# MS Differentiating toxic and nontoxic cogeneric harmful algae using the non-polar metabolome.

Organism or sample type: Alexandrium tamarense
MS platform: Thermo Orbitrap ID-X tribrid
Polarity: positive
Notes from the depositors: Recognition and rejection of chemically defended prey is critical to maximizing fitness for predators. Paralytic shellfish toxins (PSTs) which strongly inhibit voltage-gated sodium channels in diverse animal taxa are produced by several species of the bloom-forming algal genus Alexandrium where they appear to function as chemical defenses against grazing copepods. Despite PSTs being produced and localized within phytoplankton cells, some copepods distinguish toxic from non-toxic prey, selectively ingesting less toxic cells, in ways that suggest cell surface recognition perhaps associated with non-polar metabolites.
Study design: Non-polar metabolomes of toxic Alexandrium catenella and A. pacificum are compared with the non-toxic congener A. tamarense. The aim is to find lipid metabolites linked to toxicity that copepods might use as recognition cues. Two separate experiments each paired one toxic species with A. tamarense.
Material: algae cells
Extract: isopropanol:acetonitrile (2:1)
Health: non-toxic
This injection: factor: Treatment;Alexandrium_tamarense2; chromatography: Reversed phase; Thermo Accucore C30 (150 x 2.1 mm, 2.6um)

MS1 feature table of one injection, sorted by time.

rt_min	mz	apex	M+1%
4.79	634.541	2.0e6	35
4.79	1275.971	2.0e6	99
4.79	665.514	1.9e6	49
4.79	843.755	1.9e6	53
4.79	693.506	1.1e6	45
4.79	337.274	9.6e5	25
4.79	313.274	8.1e5	22
4.79	1352.003	6.8e5	86
4.79	709.552	6.3e5	36
4.79	647.504	6.2e5	64
4.80	1199.940	2.1e6	103
4.80	571.472	1.6e6	37
4.80	703.470	7.5e5	59
4.81	627.439	5.9e5	36
4.82	618.509	1.0e6	45
4.82	1115.924	4.8e6	85
4.82	1268.956	1.2e6	91
4.82	1302.991	8.2e5	39
4.83	1225.956	1.8e6	89
4.83	1344.987	8.4e5	92
4.84	747.662	2.9e6	48
4.84	566.598	2.7e6	30
4.84	580.614	1.7e6	38
4.84	1102.849	1.4e6	73
4.84	1301.987	5.9e5	-
4.85	736.543	3.4e6	54
4.85	660.556	3.0e6	49
4.85	615.498	2.5e6	53
4.85	1294.971	2.4e6	95
4.85	597.488	1.4e6	56
4.85	1141.940	1.4e6	95
4.85	840.587	1.0e6	39
4.85	524.551	5.7e5	34
4.85	792.606	5.7e5	50
4.86	1427.021	3.5e6	102
4.86	1370.958	2.4e6	87
4.86	1251.972	2.1e6	93
4.86	707.491	1.2e6	-
4.86	653.454	6.8e5	52
4.86	722.527	6.0e5	-
4.87	685.436	2.0e6	30
4.87	1299.927	1.1e6	83
4.87	702.567	8.1e5	-
4.89	813.585	1.2e6	62
4.89	552.499	7.2e5	46
4.89	633.507	6.3e5	38
4.91	732.557	2.6e6	50
4.91	786.603	1.9e6	53
4.91	763.527	1.8e6	51
4.92	737.512	6.1e5	47
4.93	587.478	5.8e5	-
4.93	1030.771	8.2e5	89
4.93	1044.786	5.6e5	72
4.94	565.423	2.1e6	34
4.94	588.520	8.8e5	36
4.94	960.692	8.1e5	67
4.95	778.559	7.0e5	48
4.95	593.475	6.9e5	46
4.95	413.266	5.5e5	26
4.96	984.692	1.0e6	56
4.97	587.465	4.2e6	34
4.97	644.525	1.5e6	45
4.97	1151.940	9.2e5	75
4.97	1054.771	7.2e5	72
4.97	547.472	7.0e5	40
4.98	780.575	8.8e5	49
4.99	670.541	6.6e5	46
5.00	479.494	2.5e6	41
5.00	804.575	1.1e6	43
5.00	747.661	1.0e6	55
5.00	786.646	6.6e5	52
5.01	661.480	4.6e6	45
5.01	687.496	4.4e6	44
5.01	684.556	2.2e6	47
5.01	566.598	1.7e6	37
5.01	580.614	1.0e6	36
5.01	789.564	6.7e5	36
5.01	811.546	6.6e5	47
5.02	710.572	2.6e6	45
5.02	492.405	7.3e5	-
5.06	732.556	1.9e6	59
5.07	650.572	8.0e5	44
5.08	560.467	4.7e6	38
5.08	660.556	4.2e6	44
5.08	630.546	3.6e6	45
5.08	287.201	3.2e6	22
5.08	615.498	2.3e6	39
5.08	692.619	1.5e6	50
5.08	706.635	1.3e6	43
5.08	313.274	9.9e5	20
5.08	622.541	9.0e5	34
5.08	614.514	6.0e5	-
5.08	628.551	5.9e5	53
5.08	255.174	5.7e5	-
5.09	1251.971	2.4e6	93
5.09	644.561	1.5e6	43
5.09	597.488	9.8e5	44
5.09	587.478	5.6e5	-
5.09	586.483	5.5e5	-
5.10	653.454	6.9e5	-
5.10	705.468	6.4e5	50
5.12	478.389	1.5e6	38
5.12	566.514	6.8e5	32
5.13	1277.987	7.6e5	100
5.14	936.692	1.1e6	58
5.14	964.724	9.1e5	62
5.15	663.496	3.1e6	44
5.15	686.572	1.4e6	48
5.15	1006.770	1.4e6	67
5.15	1020.786	8.0e5	80
5.15	800.617	5.9e5	44
5.15	620.682	5.9e5	43
5.16	684.203	4.5e6	46
5.16	735.661	1.8e6	50
5.16	703.602	6.8e5	43
5.17	606.546	5.7e5	48
5.18	693.578	1.0e6	43
5.18	616.497	8.1e5	38
5.19	761.677	1.7e6	63
5.19	789.543	1.5e6	49
5.19	812.619	1.2e6	67
5.20	582.509	5.5e5	-
5.22	1070.802	1.3e6	80
5.22	1014.739	1.2e6	70
5.22	741.575	1.0e6	54
5.22	629.523	6.7e5	31
5.22	952.702	6.5e5	69
5.23	1056.786	1.7e6	79
5.23	538.539	1.0e6	-
5.24	656.542	7.9e5	-
5.24	882.624	7.8e5	58
5.25	986.708	2.8e6	59
5.25	567.438	2.2e6	34
5.25	624.640	2.1e6	48
5.25	1068.669	1.6e6	90
5.25	566.514	1.6e6	26
5.25	607.541	1.3e6	-
5.25	582.593	8.9e5	46
5.25	681.468	8.8e5	37
5.26	537.535	4.7e6	42
5.26	636.556	3.6e6	46
5.26	538.483	2.0e6	34
5.26	638.656	1.8e6	48
5.26	678.614	1.5e6	44
5.26	1010.708	1.2e6	68
5.26	794.591	8.3e5	40
5.26	293.248	7.7e5	19
5.26	589.494	6.3e5	41
5.27	257.190	2.8e6	19
5.27	239.179	2.0e6	18
5.27	655.539	1.9e6	-
5.27	521.456	1.6e6	35
5.27	1199.016	1.2e6	88
5.27	720.662	8.5e5	-
5.27	588.499	7.3e5	39
5.28	624.556	1.7e6	39
5.28	335.258	1.4e6	36
5.28	629.454	1.4e6	41
5.28	313.274	1.4e6	22
5.28	578.514	6.1e5	41
5.28	652.532	6.0e5	38
5.28	799.605	1.6e6	45
5.29	792.575	3.1e6	50
5.29	1500.029	6.2e5	110
5.30	704.630	9.3e5	44
5.31	659.572	3.0e6	47
5.31	1229.987	2.1e6	62
5.31	912.539	2.0e6	34
5.31	1010.658	1.8e6	82
5.31	1522.011	1.1e6	110
5.32	908.530	3.1e6	-
5.32	617.514	7.1e5	38
5.32	954.596	5.8e5	73
5.33	996.642	4.7e6	79
5.33	639.496	3.3e6	38
5.33	931.520	1.6e6	83
5.33	1088.834	1.5e6	70
5.33	681.554	8.3e5	46
5.33	599.503	5.9e5	56
5.34	662.572	8.1e5	56
5.34	746.677	7.8e5	40
5.35	765.543	8.6e5	67
5.35	1253.987	7.7e5	77
5.36	788.619	8.0e5	66
5.36	1280.003	7.1e5	119
5.37	646.577	2.3e6	37
5.37	624.506	8.4e5	-
5.37	564.535	7.8e5	48
5.37	627.640	6.7e5	-
5.37	314.277	5.5e5	-
5.38	613.624	1.3e6	45
5.38	719.593	1.3e6	51
5.39	290.220	2.8e6	7
5.39	735.661	1.0e6	54
5.39	679.470	1.9e6	52
5.39	731.483	7.9e5	51
5.39	924.693	7.8e5	60
5.40	962.708	9.4e5	-
5.40	1202.990	7.4e5	82
5.41	735.734	1.4e6	42
